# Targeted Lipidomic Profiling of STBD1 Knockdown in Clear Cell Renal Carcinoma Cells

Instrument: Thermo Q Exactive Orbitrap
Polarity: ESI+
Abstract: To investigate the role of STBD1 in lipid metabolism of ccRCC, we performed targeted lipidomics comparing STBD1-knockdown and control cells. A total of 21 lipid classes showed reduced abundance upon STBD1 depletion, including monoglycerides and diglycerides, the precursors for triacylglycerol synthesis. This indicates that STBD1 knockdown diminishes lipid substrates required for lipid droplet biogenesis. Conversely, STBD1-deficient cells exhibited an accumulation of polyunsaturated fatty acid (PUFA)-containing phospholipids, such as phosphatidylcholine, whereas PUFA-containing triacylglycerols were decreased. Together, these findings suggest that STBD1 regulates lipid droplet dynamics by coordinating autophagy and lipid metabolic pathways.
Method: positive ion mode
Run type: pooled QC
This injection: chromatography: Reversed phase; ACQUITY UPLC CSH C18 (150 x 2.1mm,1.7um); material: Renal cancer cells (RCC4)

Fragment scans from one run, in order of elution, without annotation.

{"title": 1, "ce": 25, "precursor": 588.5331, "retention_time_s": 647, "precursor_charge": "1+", "mass_to_charge": [147.137, 588.533], "rel": [0.01, 1.00]}

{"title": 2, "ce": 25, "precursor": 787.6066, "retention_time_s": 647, "mass_to_charge": [86.097, 125.000, 184.073, 185.077, 787.597], "rel": [0.04, 0.02, 1.00, 0.08, 0.02]}

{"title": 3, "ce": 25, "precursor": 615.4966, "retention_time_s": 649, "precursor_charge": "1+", "mass_to_charge": [89.060, 138.846, 201.783, 209.771, 274.268, 363.861, 615.492], "rel": [0.03, 0.02, 0.02, 0.02, 0.02, 0.02, 1.00]}

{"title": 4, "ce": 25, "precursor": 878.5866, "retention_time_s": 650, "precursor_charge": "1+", "mass_to_charge": [86.097, 90.067, 95.086, 146.982, 162.956, 184.073, 186.100, 526.327, 605.550, 627.193, 627.533, 751.526, 810.599, 810.736, 819.509], "rel": [0.20, 0.05, 0.01, 0.63, 0.01, 0.06, 0.01, 0.01, 0.16, 0.01, 0.50, 0.48, 1.00, 0.02, 0.01]}

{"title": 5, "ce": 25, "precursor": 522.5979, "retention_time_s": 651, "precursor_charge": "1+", "mass_to_charge": [522.436, 522.598, 522.761], "rel": [0.01, 1.00, 0.01]}

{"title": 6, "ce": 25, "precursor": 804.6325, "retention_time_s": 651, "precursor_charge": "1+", "mass_to_charge": [184.074, 201.163, 392.292, 413.304, 804.633], "rel": [0.02, 0.01, 0.01, 0.01, 1.00]}

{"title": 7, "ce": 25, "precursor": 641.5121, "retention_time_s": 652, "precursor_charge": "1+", "mass_to_charge": [191.088, 308.885, 337.275, 339.289, 426.690, 641.511], "rel": [0.02, 0.02, 0.02, 0.02, 0.02, 1.00]}

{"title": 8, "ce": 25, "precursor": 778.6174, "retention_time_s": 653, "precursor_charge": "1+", "mass_to_charge": [184.074, 387.290, 778.618], "rel": [0.02, 0.01, 1.00]}

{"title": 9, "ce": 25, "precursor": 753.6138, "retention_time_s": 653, "mass_to_charge": [86.097, 125.000, 184.074, 753.616], "rel": [0.04, 0.02, 1.00, 0.03]}

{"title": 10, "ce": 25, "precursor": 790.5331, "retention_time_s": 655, "mass_to_charge": [86.097, 87.100, 125.000, 167.980, 184.074, 185.077, 185.990, 186.078, 441.238, 506.263, 605.551, 790.525], "rel": [0.05, 0.01, 0.02, 0.03, 1.00, 0.24, 0.01, 0.09, 0.02, 0.02, 0.02, 0.20]}

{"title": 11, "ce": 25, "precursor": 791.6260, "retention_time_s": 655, "mass_to_charge": [86.097, 87.100, 87.949, 125.000, 167.980, 184.074, 185.077, 185.990, 186.078, 187.082, 262.253, 329.243, 441.238, 442.242, 444.256, 506.262, 507.265, 509.281, 606.552, 748.493], "rel": [0.05, 0.01, 0.04, 0.03, 0.07, 1.00, 0.35, 0.03, 0.24, 0.03, 0.02, 0.01, 0.03, 0.03, 0.01, 0.02, 0.03, 0.01, 0.05, 0.02]}

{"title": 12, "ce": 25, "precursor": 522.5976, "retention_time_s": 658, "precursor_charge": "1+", "mass_to_charge": [97.480, 522.598], "rel": [0.02, 1.00]}

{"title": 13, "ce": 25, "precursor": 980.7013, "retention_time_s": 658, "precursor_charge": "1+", "mass_to_charge": [108.959, 108.968, 245.179, 359.032, 365.109, 372.185, 649.350, 818.645, 958.933, 980.701], "rel": [0.02, 0.05, 0.01, 0.01, 0.01, 0.01, 0.01, 0.01, 0.01, 1.00]}

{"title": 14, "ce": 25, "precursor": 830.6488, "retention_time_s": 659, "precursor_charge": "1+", "mass_to_charge": [830.323, 830.388, 830.649, 830.977], "rel": [0.01, 0.01, 1.00, 0.01]}

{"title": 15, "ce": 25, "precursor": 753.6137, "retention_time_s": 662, "mass_to_charge": [86.097, 125.000, 184.074, 185.076, 580.362, 753.603], "rel": [0.05, 0.02, 1.00, 0.01, 0.02, 0.03]}

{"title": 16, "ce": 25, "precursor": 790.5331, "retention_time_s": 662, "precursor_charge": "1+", "mass_to_charge": [86.097, 104.108, 125.001, 167.980, 184.074, 185.077, 185.991, 186.078, 250.253, 262.253, 264.269, 327.227, 329.243, 441.239, 443.253, 506.262, 508.276, 605.551, 610.592, 687.438, 747.491, 790.530], "rel": [0.04, 0.01, 0.02, 0.07, 1.00, 0.25, 0.03, 0.09, 0.01, 0.11, 0.11, 0.01, 0.02, 0.05, 0.02, 0.05, 0.02, 0.06, 0.01, 0.01, 0.02, 0.59]}

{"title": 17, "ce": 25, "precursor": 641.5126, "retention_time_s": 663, "mass_to_charge": [283.264, 284.267, 311.294, 312.298, 313.274, 356.351, 357.356, 384.384, 385.388, 394.376, 407.469, 579.587, 641.510], "rel": [0.03, 0.02, 0.07, 0.07, 0.02, 0.11, 0.11, 0.02, 0.03, 0.02, 0.02, 0.03, 1.00]}

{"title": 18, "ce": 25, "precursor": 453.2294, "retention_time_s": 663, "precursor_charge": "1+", "mass_to_charge": [78.427, 78.721, 80.864, 97.482, 99.683, 102.128, 159.725, 195.059, 374.124], "rel": [0.03, 0.03, 0.03, 0.09, 0.04, 1.00, 0.03, 0.03, 0.03]}

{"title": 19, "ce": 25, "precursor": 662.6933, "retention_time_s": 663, "mass_to_charge": [138.893, 141.102, 151.066, 342.709, 353.176, 356.353, 495.266, 522.600, 551.331, 552.806, 607.393, 662.696], "rel": [0.02, 0.10, 0.02, 0.02, 0.02, 0.09, 0.11, 0.14, 0.07, 0.02, 0.05, 1.00]}

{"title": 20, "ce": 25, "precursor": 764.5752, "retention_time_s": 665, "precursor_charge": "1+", "mass_to_charge": [102.128, 164.008, 184.073, 185.077, 186.078, 262.253, 264.268, 280.263, 565.631, 584.572, 675.698, 718.730, 743.442], "rel": [1.00, 0.01, 0.27, 0.07, 0.04, 0.19, 0.05, 0.01, 0.01, 0.02, 0.01, 0.02, 0.01]}

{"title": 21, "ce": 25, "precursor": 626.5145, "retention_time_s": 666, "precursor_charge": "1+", "mass_to_charge": [262.253, 349.013, 461.887, 559.433, 626.510], "rel": [1.00, 0.14, 0.14, 0.16, 0.17]}

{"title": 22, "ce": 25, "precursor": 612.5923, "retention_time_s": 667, "mass_to_charge": [283.263, 311.295, 347.335, 348.338, 355.070, 357.068, 369.319, 370.322, 439.790, 444.883, 519.569, 595.971], "rel": [0.19, 1.00, 0.03, 0.03, 0.03, 0.04, 0.04, 0.03, 0.02, 0.03, 0.07, 0.03]}

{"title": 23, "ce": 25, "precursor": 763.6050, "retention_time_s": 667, "mass_to_charge": [84.082, 86.097, 86.904, 125.000, 145.085, 184.074, 185.077, 186.077, 553.388, 572.585, 580.360, 674.689, 717.730], "rel": [0.02, 0.04, 0.01, 0.01, 0.01, 1.00, 0.15, 0.01, 0.01, 0.01, 0.02, 0.03, 0.04]}

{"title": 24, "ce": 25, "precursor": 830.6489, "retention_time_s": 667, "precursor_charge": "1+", "mass_to_charge": [123.092, 184.073, 185.077, 229.975, 762.538, 830.649], "rel": [0.01, 0.04, 0.01, 0.01, 0.01, 1.00]}

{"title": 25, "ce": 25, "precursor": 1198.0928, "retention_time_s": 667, "mass_to_charge": [133.079, 133.089, 279.739, 404.248, 609.539, 610.540, 611.548, 994.720], "rel": [0.02, 0.03, 0.01, 0.01, 0.02, 1.00, 0.04, 0.04]}

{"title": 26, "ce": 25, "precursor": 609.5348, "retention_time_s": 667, "mass_to_charge": [91.028, 91.058, 118.996, 143.898, 239.095, 285.010, 299.063, 299.262, 321.239, 355.070, 555.649, 609.534], "rel": [0.01, 0.02, 0.01, 0.01, 0.02, 0.02, 0.02, 0.02, 0.02, 0.07, 0.02, 1.00]}

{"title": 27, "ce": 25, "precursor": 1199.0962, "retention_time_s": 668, "mass_to_charge": [79.899, 196.121, 222.177, 258.886, 341.003, 344.077, 389.060, 412.411, 414.006, 415.097, 543.904, 610.539, 611.544, 611.637, 995.723], "rel": [0.05, 0.06, 0.05, 0.06, 0.05, 0.05, 0.05, 0.05, 0.05, 0.05, 0.05, 0.87, 1.00, 0.06, 0.07]}

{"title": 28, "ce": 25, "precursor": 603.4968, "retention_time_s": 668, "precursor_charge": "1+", "mass_to_charge": [76.877, 81.071, 97.102, 350.865, 439.990, 603.495], "rel": [0.01, 0.02, 0.02, 0.02, 0.02, 1.00]}

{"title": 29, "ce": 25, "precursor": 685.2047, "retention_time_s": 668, "mass_to_charge": [85.103, 91.058, 149.045, 167.055, 221.085, 225.043, 239.096, 240.096, 259.917, 285.010, 299.060, 300.062, 355.070, 356.070, 359.029, 360.028, 419.996, 425.328, 429.088, 430.090, 580.307, 580.391], "rel": [0.08, 0.32, 0.13, 0.21, 0.09, 0.24, 0.42, 0.22, 0.08, 0.17, 0.14, 0.15, 0.33, 0.37, 0.90, 1.00, 0.08, 0.08, 0.24, 0.58, 0.28, 0.11]}

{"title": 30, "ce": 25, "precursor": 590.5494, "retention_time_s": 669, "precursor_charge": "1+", "mass_to_charge": [97.484, 590.549], "rel": [0.01, 1.00]}

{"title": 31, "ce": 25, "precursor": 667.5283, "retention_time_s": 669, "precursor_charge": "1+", "mass_to_charge": [102.128, 108.071, 122.117, 248.114, 279.152, 385.273, 667.527], "rel": [0.13, 0.03, 0.03, 0.03, 0.03, 0.04, 1.00]}

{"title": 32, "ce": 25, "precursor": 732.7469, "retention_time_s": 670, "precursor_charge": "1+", "mass_to_charge": [86.097, 123.092, 149.118, 168.113, 184.073, 211.156, 402.045, 515.796, 522.598, 548.620, 565.641, 583.192, 673.148, 714.713, 732.745], "rel": [0.02, 0.04, 0.02, 0.24, 0.56, 0.03, 0.02, 0.02, 0.10, 0.03, 0.03, 0.02, 0.01, 0.04, 1.00]}

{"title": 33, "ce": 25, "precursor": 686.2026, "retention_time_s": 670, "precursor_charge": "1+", "mass_to_charge": [91.058, 111.033, 120.140, 167.055, 225.043, 226.044, 229.049, 239.094, 240.093, 287.007, 299.062, 355.069, 356.070, 357.067, 359.030, 360.029, 361.026, 389.359, 429.088, 430.090, 431.085, 580.349], "rel": [0.41, 0.15, 0.14, 0.37, 0.39, 0.14, 0.14, 0.50, 0.18, 0.19, 0.25, 0.41, 0.17, 0.35, 0.82, 0.50, 1.00, 0.14, 0.24, 0.18, 0.75, 0.48]}

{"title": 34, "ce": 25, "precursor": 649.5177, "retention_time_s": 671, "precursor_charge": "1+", "mass_to_charge": [264.268, 265.273, 324.230, 649.517], "rel": [0.03, 0.02, 0.01, 1.00]}

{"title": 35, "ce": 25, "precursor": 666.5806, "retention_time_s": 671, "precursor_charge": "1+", "mass_to_charge": [102.128, 196.904, 297.694, 311.295, 382.368, 539.608, 666.572], "rel": [0.29, 0.01, 0.01, 0.07, 0.09, 0.01, 1.00]}

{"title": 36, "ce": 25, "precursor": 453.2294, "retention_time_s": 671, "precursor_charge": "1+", "mass_to_charge": [102.128, 143.135, 146.158, 226.190], "rel": [1.00, 0.04, 0.05, 0.04]}

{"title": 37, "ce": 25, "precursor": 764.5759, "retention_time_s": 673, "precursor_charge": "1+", "mass_to_charge": [98.061, 102.128, 172.145, 184.073, 185.077, 186.078, 262.253, 272.142, 411.208, 556.146], "rel": [0.01, 1.00, 0.01, 0.18, 0.04, 0.02, 0.02, 0.01, 0.01, 0.01]}

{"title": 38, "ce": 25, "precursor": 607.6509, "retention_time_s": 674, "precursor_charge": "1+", "mass_to_charge": [86.061, 151.909, 522.598, 607.650], "rel": [0.16, 0.01, 0.25, 1.00]}

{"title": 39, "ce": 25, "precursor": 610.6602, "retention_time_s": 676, "mass_to_charge": [86.061, 87.064, 91.058, 153.872, 167.056, 239.096, 285.010, 286.007, 299.062, 355.070, 356.071, 523.602, 524.608, 525.608, 531.805, 610.660], "rel": [0.10, 0.03, 0.01, 0.01, 0.01, 0.02, 0.02, 0.01, 0.02, 0.07, 0.02, 0.03, 0.06, 0.13, 0.01, 1.00]}

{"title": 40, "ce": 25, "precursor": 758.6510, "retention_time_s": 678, "mass_to_charge": [80.006, 86.097, 153.933, 167.056, 184.073, 239.095, 266.285, 284.295, 299.062, 302.305, 312.325, 458.693, 560.570, 578.588, 596.598], "rel": [0.02, 0.03, 0.02, 0.02, 0.60, 0.03, 0.12, 0.28, 0.03, 0.06, 0.12, 0.02, 0.03, 1.00, 0.18]}

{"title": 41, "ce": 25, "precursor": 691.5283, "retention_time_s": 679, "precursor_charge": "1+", "mass_to_charge": [217.258, 252.901, 341.303, 344.245, 351.231, 362.924, 407.254, 610.482, 691.520], "rel": [0.02, 0.02, 0.06, 0.01, 0.07, 0.02, 0.05, 0.02, 1.00]}

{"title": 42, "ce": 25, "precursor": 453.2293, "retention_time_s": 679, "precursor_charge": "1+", "mass_to_charge": [102.128, 121.912, 169.115, 368.012], "rel": [1.00, 0.04, 0.04, 0.05]}

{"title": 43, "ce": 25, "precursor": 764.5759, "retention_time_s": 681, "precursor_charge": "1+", "mass_to_charge": [102.128, 184.074, 185.077, 186.078, 399.303, 540.682, 565.636, 688.753, 718.732], "rel": [1.00, 0.15, 0.03, 0.03, 0.02, 0.02, 0.02, 0.02, 0.02]}

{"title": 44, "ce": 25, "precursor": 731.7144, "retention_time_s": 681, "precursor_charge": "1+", "mass_to_charge": [81.071, 123.092, 160.043, 162.203, 184.073, 192.113, 254.927, 339.289, 340.295, 367.319, 368.322, 386.707, 393.295, 534.599, 591.617, 643.648, 660.676, 713.583, 713.704], "rel": [0.03, 0.21, 0.03, 0.03, 0.10, 0.06, 0.03, 0.10, 0.07, 0.04, 0.04, 0.03, 0.05, 0.10, 0.09, 0.03, 0.07, 0.05, 1.00]}

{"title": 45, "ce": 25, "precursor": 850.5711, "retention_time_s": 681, "mass_to_charge": [86.097, 125.000, 146.982, 167.980, 184.073, 185.077, 185.991, 645.574, 667.566, 782.566, 791.541, 807.512], "rel": [0.07, 0.01, 0.06, 0.05, 1.00, 0.01, 0.02, 0.01, 0.03, 0.01, 0.02, 0.02]}

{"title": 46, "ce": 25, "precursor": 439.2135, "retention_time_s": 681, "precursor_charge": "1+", "mass_to_charge": [79.803, 88.113, 97.482, 102.128, 133.762, 231.673], "rel": [0.09, 0.34, 0.14, 1.00, 0.09, 0.08]}

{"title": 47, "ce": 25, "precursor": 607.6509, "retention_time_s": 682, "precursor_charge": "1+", "mass_to_charge": [86.061, 439.203, 495.264, 522.598, 551.329, 562.670, 607.650], "rel": [0.16, 0.01, 0.05, 0.24, 0.02, 0.01, 1.00]}

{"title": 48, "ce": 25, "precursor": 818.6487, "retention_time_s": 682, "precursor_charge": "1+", "mass_to_charge": [90.955, 90.961, 184.073, 633.581, 818.648], "rel": [0.02, 0.06, 0.05, 0.01, 1.00]}

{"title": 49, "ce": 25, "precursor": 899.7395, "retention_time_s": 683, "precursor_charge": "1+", "mass_to_charge": [99.971, 101.072, 219.113, 231.113, 233.090, 522.597, 548.612, 591.618, 697.080, 712.640, 740.705, 855.750, 899.739], "rel": [0.04, 0.06, 0.30, 0.09, 0.04, 0.10, 0.10, 0.27, 0.05, 0.04, 0.87, 0.29, 1.00]}

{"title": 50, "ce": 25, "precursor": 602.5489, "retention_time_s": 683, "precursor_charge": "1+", "mass_to_charge": [97.095, 155.955, 580.277, 580.356, 602.549], "rel": [0.03, 0.04, 0.07, 0.05, 1.00]}

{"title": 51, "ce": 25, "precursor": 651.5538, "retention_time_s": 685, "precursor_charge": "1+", "mass_to_charge": [162.877, 162.892, 651.554], "rel": [0.01, 0.01, 1.00]}

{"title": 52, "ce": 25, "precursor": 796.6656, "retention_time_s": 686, "mass_to_charge": [81.948, 85.100, 85.106, 86.095, 86.101, 95.084, 97.100, 99.115, 113.131, 146.979, 184.074, 250.253, 252.265, 264.269, 265.250, 282.276, 591.572, 598.589, 613.554, 616.606, 737.546, 778.657], "rel": [0.08, 0.15, 0.04, 0.28, 0.07, 0.01, 0.01, 0.03, 0.01, 0.54, 0.06, 0.04, 0.01, 0.15, 0.01, 0.02, 0.30, 0.02, 0.19, 0.03, 1.00, 0.01]}

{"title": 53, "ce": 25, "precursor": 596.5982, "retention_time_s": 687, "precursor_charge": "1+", "mass_to_charge": [88.076, 102.092, 105.135, 149.140, 149.153, 283.263, 311.294, 312.326, 330.338, 340.357, 596.597], "rel": [0.01, 0.01, 0.01, 0.01, 0.01, 0.06, 0.27, 0.34, 0.01, 0.08, 1.00]}

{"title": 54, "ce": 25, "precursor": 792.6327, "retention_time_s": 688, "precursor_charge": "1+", "mass_to_charge": [88.065, 88.071, 89.072, 184.074, 231.954, 232.816, 235.746, 252.269, 264.269, 332.070, 449.518, 774.737, 792.633], "rel": [0.01, 0.05, 0.01, 0.05, 0.01, 0.01, 0.01, 0.01, 0.06, 0.01, 0.01, 0.01, 1.00]}

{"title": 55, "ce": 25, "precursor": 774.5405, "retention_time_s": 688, "mass_to_charge": [86.097, 125.000, 184.073, 774.531], "rel": [0.04, 0.02, 1.00, 0.04]}

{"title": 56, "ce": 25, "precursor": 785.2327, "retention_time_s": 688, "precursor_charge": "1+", "mass_to_charge": [86.097, 146.982, 184.073, 372.252, 602.519, 605.604], "rel": [0.21, 0.32, 1.00, 0.10, 0.18, 0.13]}

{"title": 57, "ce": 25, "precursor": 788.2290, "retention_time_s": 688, "mass_to_charge": [86.097, 125.000, 184.073], "rel": [0.04, 0.01, 1.00]}

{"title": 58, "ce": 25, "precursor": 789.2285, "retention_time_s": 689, "mass_to_charge": [86.097, 125.000, 184.073, 185.077], "rel": [0.04, 0.02, 1.00, 0.13]}

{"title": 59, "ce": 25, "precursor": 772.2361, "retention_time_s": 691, "mass_to_charge": [85.102, 86.097, 125.000, 146.982, 184.074, 567.562, 631.566, 712.532, 713.534], "rel": [0.01, 0.07, 0.02, 0.03, 1.00, 0.02, 0.02, 0.01, 0.04]}

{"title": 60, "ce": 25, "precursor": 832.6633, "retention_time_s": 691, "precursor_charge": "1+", "mass_to_charge": [86.060, 102.128, 127.974, 167.980, 184.073, 248.868, 298.902, 335.056, 336.212, 339.291, 340.295, 422.787, 647.591, 649.515, 774.539, 832.665], "rel": [0.01, 0.09, 0.01, 0.02, 0.06, 0.01, 0.01, 0.01, 0.01, 0.01, 0.01, 0.01, 0.01, 0.02, 0.20, 1.00]}
